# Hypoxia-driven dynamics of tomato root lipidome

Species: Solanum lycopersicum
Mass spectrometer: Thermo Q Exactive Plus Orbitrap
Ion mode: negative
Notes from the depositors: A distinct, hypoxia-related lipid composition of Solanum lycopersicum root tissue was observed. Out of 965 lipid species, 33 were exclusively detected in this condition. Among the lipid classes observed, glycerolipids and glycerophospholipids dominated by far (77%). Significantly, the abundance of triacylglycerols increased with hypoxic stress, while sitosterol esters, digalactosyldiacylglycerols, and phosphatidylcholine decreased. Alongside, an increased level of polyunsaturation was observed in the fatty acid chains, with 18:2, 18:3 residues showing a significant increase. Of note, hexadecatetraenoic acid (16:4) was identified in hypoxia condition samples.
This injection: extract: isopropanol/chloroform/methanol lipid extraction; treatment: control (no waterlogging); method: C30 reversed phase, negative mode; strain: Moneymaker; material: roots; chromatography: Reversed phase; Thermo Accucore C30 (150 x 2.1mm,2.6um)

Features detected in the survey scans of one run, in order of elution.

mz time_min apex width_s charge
697.4902 10.24 2.9e5 14 1
829.4878 10.24 8.5e4 9 1
817.4878 10.26 2.6e5 8 1
112.9977 10.29 6.1e4 10 -
728.5327 10.29 5.8e4 8 -
109.0643 10.29 5.4e4 13 -
384.2630 10.29 5.3e4 21 -
109.0664 10.31 2.4e5 13 -
109.1779 10.31 1.4e5 13 -
608.3937 10.34 1.5e5 12 1
691.4349 10.36 1.9e5 30 1
158.9675 10.36 7.6e4 24 -
118.9352 10.39 1.4e5 55 -
160.9174 10.39 1.3e5 55 -
115.9151 10.39 1.1e5 54 -
164.8945 10.39 1.0e5 45 -
115.9159 10.39 9.5e4 48 -
158.8919 10.39 8.3e4 12 -
210.8483 10.39 6.9e4 15 -
116.9315 10.39 6.0e4 54 -
209.8494 10.39 5.8e4 10 -
158.9109 10.39 5.6e4 11 -
101.9323 10.42 4.5e5 56 -
136.8905 10.42 3.5e5 11 -
259.9008 10.42 3.1e5 11 1
221.8784 10.42 3.1e5 13 -
218.8775 10.42 2.9e5 13 -
190.8877 10.42 2.9e5 13 -
643.1790 10.42 2.7e5 21 1
187.8881 10.42 1.9e5 13 -
184.8890 10.42 1.7e5 13 -
201.8585 10.42 1.7e5 13 -
134.9206 10.42 1.5e5 46 -
159.8929 10.42 1.5e5 47 -
838.4336 10.42 1.5e5 8 1
256.9064 10.42 1.5e5 11 -
156.8939 10.42 1.4e5 44 -
333.8561 10.42 1.3e5 11 -
102.9306 10.42 1.3e5 55 -
186.8873 10.42 1.3e5 13 -
135.8936 10.42 1.2e5 11 -
334.8549 10.42 1.1e5 13 -
189.8883 10.42 1.1e5 13 -
335.8563 10.42 1.0e5 11 -
161.8930 10.42 9.8e4 44 -
198.8638 10.42 9.2e4 11 -
260.8991 10.42 9.1e4 11 -
144.9283 10.42 7.4e4 55 -
338.8578 10.42 7.3e4 11 -
206.8503 10.42 6.6e4 11 -
160.9901 10.42 6.1e4 56 -
115.9405 10.42 5.4e4 55 -
137.8906 10.42 5.2e4 8 -
219.8782 10.44 5.2e5 13 -
216.8792 10.44 4.7e5 13 -
224.8799 10.44 3.2e5 11 -
130.9278 10.44 3.0e5 36 -
188.8870 10.44 2.4e5 11 -
162.8925 10.44 2.2e5 47 -
336.8558 10.44 2.0e5 11 -
160.8917 10.44 1.6e5 45 -
192.8897 10.44 1.4e5 13 -
145.9257 10.44 1.2e5 54 -
330.8571 10.44 1.1e5 11 -
115.9593 10.44 1.0e5 34 -
115.9228 10.44 9.2e4 55 -
212.8492 10.44 9.0e4 11 -
780.4823 10.44 8.9e4 10 1
132.8990 10.44 6.9e4 8 -
196.8783 10.44 6.8e4 10 -
629.1270 10.44 6.5e4 34 1
332.8553 10.44 6.4e4 11 -
144.9795 10.44 5.8e4 17 -
116.9677 10.44 5.6e4 34 -
194.8776 10.44 5.5e4 11 -
158.8922 10.47 1.1e5 18 -
157.9000 10.47 9.2e4 52 -
806.4966 10.47 7.9e4 21 1
280.8985 10.47 5.2e4 8 -
112.9462 10.50 1.1e5 24 -
791.4954 10.50 6.6e4 15 1
112.9977 10.52 6.2e4 18 -
127.0388 10.55 7.9e4 93 -
616.4619 10.58 3.0e5 16 1
810.5297 10.58 2.6e5 10 1
597.1890 10.61 2.1e5 16 1
591.4303 10.61 1.2e5 8 1
583.1364 10.61 8.1e4 19 1
112.9896 10.61 6.8e4 156 -
789.5164 10.63 2.2e5 10 1
843.5029 10.66 1.0e5 10 1
772.5139 10.69 4.3e5 13 1
113.0236 10.69 2.2e5 6 -
784.5134 10.69 8.9e4 18 1
711.5056 10.69 5.3e4 15 -
158.9800 10.69 5.3e4 36 -
206.8828 10.71 7.9e4 45 -
805.4872 10.74 1.8e5 10 -
729.4719 10.74 1.5e5 11 -
112.9803 10.74 1.5e5 39 -
160.9345 10.74 1.1e5 45 -
144.8657 10.74 5.2e4 54 -
111.0074 10.77 5.3e4 56 -
114.9327 10.79 4.3e5 35 -
100.9246 10.79 3.6e5 26 -
213.9103 10.79 1.4e5 53 -
257.9086 10.79 9.8e4 42 -
116.9238 10.79 7.6e4 8 -
158.8922 10.79 6.5e4 29 -
146.9379 10.79 5.5e4 58 -
112.9451 10.82 1.5e5 24 -
204.8820 10.82 6.8e4 37 -
618.4777 10.85 3.4e5 19 1
303.8986 10.85 2.6e5 48 1
183.8971 10.85 6.1e4 47 -
213.9183 10.85 5.3e4 15 -
146.9224 10.87 2.9e5 98 -
199.8504 10.87 2.7e5 50 1
778.5033 10.87 2.4e5 13 1
342.8551 10.87 2.1e5 42 -
112.9805 10.87 1.7e5 19 -
341.8574 10.87 1.6e5 44 -
824.5453 10.87 1.3e5 13 1
194.0816 10.87 1.2e5 239 -
332.8267 10.87 1.1e5 24 -
210.9160 10.87 9.6e4 50 -
119.9231 10.87 7.2e4 42 -
417.8760 10.87 6.4e4 32 -
842.5560 10.87 5.5e4 15 -
115.9607 10.90 7.5e4 18 -
343.8526 10.90 7.1e4 40 -
722.4773 10.95 2.4e5 15 1
340.8597 10.95 7.8e4 52 -
228.9055 10.95 6.5e4 27 -
226.9782 10.98 2.9e5 34 -
131.9144 10.98 2.1e5 15 -
752.5238 10.98 1.4e5 16 1
115.8797 10.98 7.5e4 24 -
152.0343 10.98 7.1e4 149 -
112.9977 10.98 6.9e4 21 -
112.9804 11.01 1.7e5 26 -
112.9457 11.01 1.6e5 21 -
158.9676 11.01 1.0e5 39 -
523.3644 11.01 7.3e4 5 -
717.4719 11.03 2.1e5 16 1
793.5118 11.03 9.8e4 13 -
176.9125 11.03 8.5e4 13 -
957.5799 11.03 8.3e4 16 1
159.0407 11.03 7.2e4 21 -
248.9603 11.06 1.1e5 15 -
128.9273 11.06 9.4e4 56 -
116.9238 11.06 5.7e4 15 -
134.8934 11.09 4.8e5 13 -
456.2188 11.09 4.0e5 11 1
411.2211 11.09 2.6e5 11 1
130.9278 11.09 2.4e5 19 -
744.5272 11.09 2.3e5 16 1
112.9884 11.09 1.7e5 154 -
158.9813 11.09 1.1e5 16 -
696.4614 11.09 9.0e4 16 1
158.9092 11.09 8.8e4 45 -
158.9811 11.09 8.1e4 57 -
204.9399 11.09 6.0e4 36 -
684.4613 11.12 3.7e5 13 1
160.9783 11.12 1.8e5 56 -
526.4478 11.12 1.3e5 13 -
158.9682 11.12 9.8e4 19 -
527.4524 11.12 8.6e4 8 -
311.2957 11.12 8.5e4 8 -
261.9141 11.12 7.6e4 50 -
159.0384 11.12 7.5e4 55 -
158.9691 11.12 7.2e4 11 -
640.4252 11.12 6.0e4 11 -
144.9587 11.12 5.8e4 53 -
920.5958 11.14 5.0e5 16 1
841.5141 11.14 4.1e5 14 1
138.0185 11.14 2.1e5 204 -
134.9206 11.14 1.4e5 10 -
112.9447 11.14 1.4e5 19 -
437.2059 11.14 1.1e5 16 -
794.4982 11.14 7.2e4 11 -
594.4354 11.14 7.0e4 13 -
623.4534 11.14 6.9e4 11 1
144.9168 11.14 5.4e4 18 -
652.4565 11.17 2.9e5 13 1
776.5535 11.20 3.4e5 15 1
819.5031 11.20 2.5e5 6 1
551.1990 11.20 1.5e5 19 -
741.4717 11.22 1.4e5 15 1
711.4799 11.31 5.8e4 18 1
116.9197 11.32 4.2e5 5 -
887.5139 11.32 3.2e5 13 1
765.5293 11.32 5.9e4 9 -
824.4800 11.32 5.3e4 4 -
112.9978 11.33 5.5e4 16 -
764.5258 11.35 8.0e4 21 -
973.4750 11.36 6.9e4 16 1
877.2160 11.41 3.1e5 6 1
239.0595 11.41 8.1e4 8 -
112.9797 11.43 7.1e4 24 -
